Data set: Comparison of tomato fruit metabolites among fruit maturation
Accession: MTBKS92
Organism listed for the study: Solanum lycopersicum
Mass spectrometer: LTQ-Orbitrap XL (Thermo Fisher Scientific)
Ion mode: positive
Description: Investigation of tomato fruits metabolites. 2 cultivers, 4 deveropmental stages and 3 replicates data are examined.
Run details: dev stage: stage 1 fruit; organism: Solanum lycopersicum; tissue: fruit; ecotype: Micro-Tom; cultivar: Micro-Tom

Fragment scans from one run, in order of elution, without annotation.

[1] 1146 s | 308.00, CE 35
307.68, 100; 265.66, 3; 279.81, 1; 289.96, 1

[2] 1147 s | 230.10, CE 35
229.75, 100; 211.79, 8; 193.80, 4; 181.81, 2

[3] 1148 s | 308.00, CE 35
307.77, 100; 265.65, 3; 289.82, 1; 279.69, 1

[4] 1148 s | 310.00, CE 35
309.71, 100; 267.77, 3; 291.86, 1; 281.80, 1

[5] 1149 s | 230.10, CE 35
229.78, 100; 211.76, 8; 193.87, 4; 181.84, 2

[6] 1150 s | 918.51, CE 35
901.19, 100; 902.15, 10; 415.10, 3; 432.09, 2; 414.07, 2

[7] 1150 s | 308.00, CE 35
307.67, 100; 265.71, 3; 279.73, 1; 289.81, 1

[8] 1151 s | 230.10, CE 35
229.74, 100; 211.78, 8; 193.81, 4; 181.84, 2

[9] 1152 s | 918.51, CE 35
901.21, 100; 902.14, 11; 415.06, 3; 414.06, 3

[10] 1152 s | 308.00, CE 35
307.67, 100; 265.72, 2; 289.75, 1; 279.81, 1

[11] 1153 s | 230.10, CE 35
229.76, 100; 211.72, 7; 193.82, 3; 181.75, 2

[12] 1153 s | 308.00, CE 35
307.76, 100; 265.69, 3; 289.80, 1; 279.91, 1

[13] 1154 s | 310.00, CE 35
309.63, 100; 267.62, 3; 291.88, 1; 281.78, 1; 292.88, 1; 241.73, 1; 243.77, 1; 263.86, 1; 195.77, 1; 250.04, 1

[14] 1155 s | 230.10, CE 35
229.82, 100; 211.74, 8; 193.83, 3; 181.86, 2; 212.85, 1

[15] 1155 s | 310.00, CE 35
309.71, 100; 267.64, 3; 291.89, 1

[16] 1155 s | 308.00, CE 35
307.72, 100; 265.68, 3; 279.82, 1; 289.80, 1

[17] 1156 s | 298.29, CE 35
298.03, 100; 282.02, 1

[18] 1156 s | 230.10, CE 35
229.79, 100; 211.80, 8; 193.82, 3; 181.88, 2

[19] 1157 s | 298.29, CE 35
298.01, 100; 282.08, 1

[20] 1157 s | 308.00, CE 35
307.71, 100; 265.64, 3; 289.78, 1; 279.72, 1

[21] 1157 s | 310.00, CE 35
309.72, 100; 267.76, 3; 291.84, 1

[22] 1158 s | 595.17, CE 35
286.77, 100; 448.72, 27; 576.20, 6; 432.61, 4; 577.15, 4; 595.01, 2

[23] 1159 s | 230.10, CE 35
229.78, 100; 211.73, 9; 193.83, 3; 181.84, 2; 212.84, 1

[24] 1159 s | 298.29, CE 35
298.05, 100; 282.09, 1

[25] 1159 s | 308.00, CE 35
307.72, 100; 265.59, 3; 289.80, 1

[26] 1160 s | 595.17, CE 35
286.80, 100; 448.64, 27; 432.69, 5; 576.23, 2

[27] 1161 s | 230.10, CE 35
229.74, 100; 211.78, 9; 193.86, 4; 181.74, 2

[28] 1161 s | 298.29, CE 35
298.01, 100; 282.09, 1; 279.89, 1

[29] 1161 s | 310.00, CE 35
309.69, 100; 267.65, 3; 292.01, 1; 281.77, 1

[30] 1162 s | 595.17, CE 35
286.81, 100; 448.63, 25; 432.61, 4

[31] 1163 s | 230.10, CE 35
229.77, 100; 211.80, 7; 193.84, 3; 181.79, 2; 212.84, 1

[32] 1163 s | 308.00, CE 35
307.69, 100; 265.75, 3; 289.86, 1; 279.90, 1

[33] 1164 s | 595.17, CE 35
286.81, 100; 448.65, 27; 432.50, 4

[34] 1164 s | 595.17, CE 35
287.86, 100; 286.86, 84; 449.76, 30; 448.78, 14; 433.67, 5

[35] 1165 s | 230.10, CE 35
229.75, 100; 211.79, 7; 193.82, 3; 181.82, 2; 212.90, 1

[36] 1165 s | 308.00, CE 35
307.71, 100; 265.63, 3; 289.96, 1; 279.69, 1

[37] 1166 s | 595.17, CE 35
286.80, 100; 448.63, 27; 432.66, 5

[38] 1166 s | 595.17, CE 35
287.79, 100; 286.75, 83; 449.70, 37; 448.63, 10; 433.75, 5; 432.79, 2

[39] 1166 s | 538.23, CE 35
502.65, 100; 501.88, 16; 324.87, 10; 340.75, 3

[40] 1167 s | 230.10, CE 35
229.75, 100; 211.77, 7; 193.83, 3; 181.85, 2; 212.88, 1

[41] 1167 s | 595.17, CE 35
286.77, 100; 448.65, 28; 432.62, 4

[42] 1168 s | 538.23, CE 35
502.64, 100; 501.97, 15; 324.84, 10; 340.64, 4

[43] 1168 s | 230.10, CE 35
229.75, 100; 211.73, 7; 193.87, 3; 181.81, 2

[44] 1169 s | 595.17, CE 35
286.80, 100; 448.66, 28; 432.60, 4; 576.19, 3

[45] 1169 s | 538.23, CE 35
502.77, 100; 502.06, 23; 324.74, 9; 340.74, 4; 537.97, 2; 501.08, 2

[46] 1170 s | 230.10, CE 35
229.72, 100; 211.78, 8; 193.77, 4; 181.76, 2; 212.80, 1

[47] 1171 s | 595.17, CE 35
286.84, 100; 448.69, 27; 576.14, 10; 577.14, 7; 432.61, 4

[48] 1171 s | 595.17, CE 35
287.80, 100; 286.79, 91; 449.77, 35; 448.67, 12; 578.18, 10; 433.67, 7; 577.37, 6; 432.66, 2; 595.07, 2

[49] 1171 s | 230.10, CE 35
229.81, 100; 211.77, 8; 193.81, 3; 181.89, 2; 212.87, 1

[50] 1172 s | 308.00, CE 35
307.71, 100; 265.63, 3; 289.76, 1; 279.77, 1

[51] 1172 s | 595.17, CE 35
286.84, 100; 576.13, 36; 448.72, 28; 577.15, 23; 432.50, 4

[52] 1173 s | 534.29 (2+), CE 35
594.07, 100; 456.49, 24; 432.04, 14; 294.79, 14; 444.04, 5; 324.69, 5; 524.91, 5; 455.68, 4; 377.85, 3; 576.17, 3

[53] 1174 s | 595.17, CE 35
286.80, 100; 576.16, 87; 577.08, 51; 448.75, 27; 578.10, 6; 595.19, 4; 432.59, 4

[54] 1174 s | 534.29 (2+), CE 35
594.08, 100; 456.43, 25; 432.03, 14; 294.69, 13; 443.81, 7; 324.74, 5; 525.02, 3; 595.09, 3; 576.16, 3; 377.96, 2

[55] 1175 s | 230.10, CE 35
229.75, 100; 211.79, 8; 193.90, 4; 181.80, 2; 212.87, 1

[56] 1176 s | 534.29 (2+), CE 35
594.04, 100; 456.48, 22; 432.02, 14; 294.63, 13; 455.83, 6; 443.95, 6; 377.86, 4; 324.73, 4; 576.11, 3; 525.12, 2

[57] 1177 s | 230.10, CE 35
229.74, 100; 211.71, 7; 193.81, 3; 181.82, 2

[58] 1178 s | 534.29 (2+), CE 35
594.07, 100; 456.49, 19; 294.81, 14; 432.07, 14; 324.63, 5; 444.09, 4; 443.40, 4; 377.98, 4; 455.78, 3; 525.17, 2

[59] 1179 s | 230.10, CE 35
229.74, 100; 211.71, 7; 193.87, 4; 181.80, 2; 212.79, 1

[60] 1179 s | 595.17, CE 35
576.19, 100; 577.11, 56; 286.85, 46; 448.75, 12; 595.13, 8; 578.16, 5; 435.02, 2

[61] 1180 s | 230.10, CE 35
229.76, 100; 211.72, 8; 193.82, 3; 181.77, 2; 212.85, 1

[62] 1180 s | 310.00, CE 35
309.69, 100; 267.68, 3; 291.84, 1; 281.79, 1

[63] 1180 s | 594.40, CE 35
576.10, 100; 577.08, 24; 594.13, 24; 286.80, 2; 434.95, 2

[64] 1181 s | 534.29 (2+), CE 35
594.04, 100; 456.45, 23; 432.04, 15; 294.77, 15; 524.98, 5; 444.00, 5; 443.31, 4; 455.65, 4; 324.82, 3; 515.88, 3

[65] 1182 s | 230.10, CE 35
229.79, 100; 211.74, 7; 193.80, 3; 181.85, 2; 212.78, 1

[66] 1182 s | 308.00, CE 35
307.69, 100; 265.72, 3; 289.83, 1; 279.75, 1

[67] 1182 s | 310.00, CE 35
309.71, 100; 267.61, 3; 291.81, 1; 281.71, 1

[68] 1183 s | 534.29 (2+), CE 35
594.04, 100; 456.38, 23; 432.06, 17; 294.69, 12; 525.02, 6; 443.95, 4; 516.04, 3; 534.15, 3; 363.10, 3; 324.89, 3

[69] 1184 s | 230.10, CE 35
229.79, 100; 211.69, 8; 193.82, 3; 181.83, 2; 212.83, 1

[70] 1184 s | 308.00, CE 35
307.69, 100; 265.77, 3; 289.79, 1; 279.78, 1

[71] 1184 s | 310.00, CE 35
309.70, 100; 267.76, 3; 291.86, 1; 281.89, 1

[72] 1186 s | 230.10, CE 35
229.73, 100; 211.81, 8; 193.88, 3; 181.84, 2; 212.87, 1

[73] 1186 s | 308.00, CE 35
307.69, 100; 265.69, 3; 279.80, 1; 289.72, 1

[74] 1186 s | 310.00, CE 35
309.65, 100; 267.69, 3; 291.87, 1; 281.82, 1; 292.88, 1; 263.77, 1; 264.94, 1; 250.87, 1; 273.79, 1

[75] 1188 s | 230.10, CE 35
229.81, 100; 211.77, 7; 193.86, 3; 181.81, 2; 212.95, 1

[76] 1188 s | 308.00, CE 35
307.68, 100; 265.61, 3; 289.75, 1; 279.87, 1

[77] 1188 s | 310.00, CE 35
309.69, 100; 267.63, 3; 291.91, 1

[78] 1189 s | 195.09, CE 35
194.72, 100; 132.87, 1; 134.90, 1; 153.89, 1; 174.06, 1; 136.94, 1; 112.90, 1; 180.91, 1; 117.85, 1; 159.10, 1

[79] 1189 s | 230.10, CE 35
229.75, 100; 211.75, 7; 193.76, 3; 181.71, 2

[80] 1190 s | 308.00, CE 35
307.74, 100; 265.74, 3; 279.77, 1; 289.75, 1

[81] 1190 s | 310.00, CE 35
309.69, 100; 267.64, 3; 291.89, 1

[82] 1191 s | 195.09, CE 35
194.76, 100; 176.90, 1; 166.81, 1; 148.82, 1; 136.82, 1; 150.09, 1; 132.92, 1; 118.85, 1

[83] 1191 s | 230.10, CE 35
229.77, 100; 211.75, 8; 193.84, 3; 181.83, 2; 212.82, 1

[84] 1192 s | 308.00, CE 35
307.70, 100; 265.77, 3; 279.79, 1; 289.79, 1

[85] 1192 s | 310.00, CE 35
309.71, 100; 267.69, 3; 291.82, 1; 281.85, 1

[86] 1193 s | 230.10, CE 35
229.76, 100; 211.77, 8; 193.78, 4; 181.83, 2

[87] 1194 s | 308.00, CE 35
307.70, 100; 265.67, 3; 279.79, 1; 289.79, 1

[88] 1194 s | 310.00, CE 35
309.70, 100; 267.74, 3; 291.87, 1; 281.79, 1

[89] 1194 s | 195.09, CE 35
194.80, 100

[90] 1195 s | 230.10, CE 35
229.78, 100; 211.73, 8; 193.77, 3; 181.87, 2; 212.83, 1

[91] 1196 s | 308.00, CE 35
307.71, 100; 265.65, 3; 289.73, 1

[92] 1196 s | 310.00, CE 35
309.71, 100; 267.71, 3; 291.85, 1; 281.77, 1

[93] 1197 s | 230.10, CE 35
229.79, 100; 211.74, 8; 193.70, 3; 181.83, 2; 212.78, 1

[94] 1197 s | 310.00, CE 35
309.69, 100; 267.73, 3; 281.81, 1

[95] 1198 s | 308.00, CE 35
307.70, 100; 265.64, 3; 279.73, 1; 289.72, 1

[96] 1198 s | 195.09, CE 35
194.75, 100; 176.89, 1; 166.89, 1; 166.00, 1; 177.82, 1; 165.04, 1; 150.95, 1; 106.88, 1; 132.06, 1

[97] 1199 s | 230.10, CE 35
229.75, 100; 211.78, 8; 193.80, 3; 181.78, 2; 212.82, 1

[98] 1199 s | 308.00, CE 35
307.74, 100; 265.63, 3; 290.80, 1; 279.86, 1; 289.81, 1

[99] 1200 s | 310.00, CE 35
309.68, 100; 267.59, 3; 291.88, 1; 281.76, 1

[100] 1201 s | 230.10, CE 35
229.73, 100; 211.73, 7; 193.82, 3; 181.76, 2; 212.77, 1
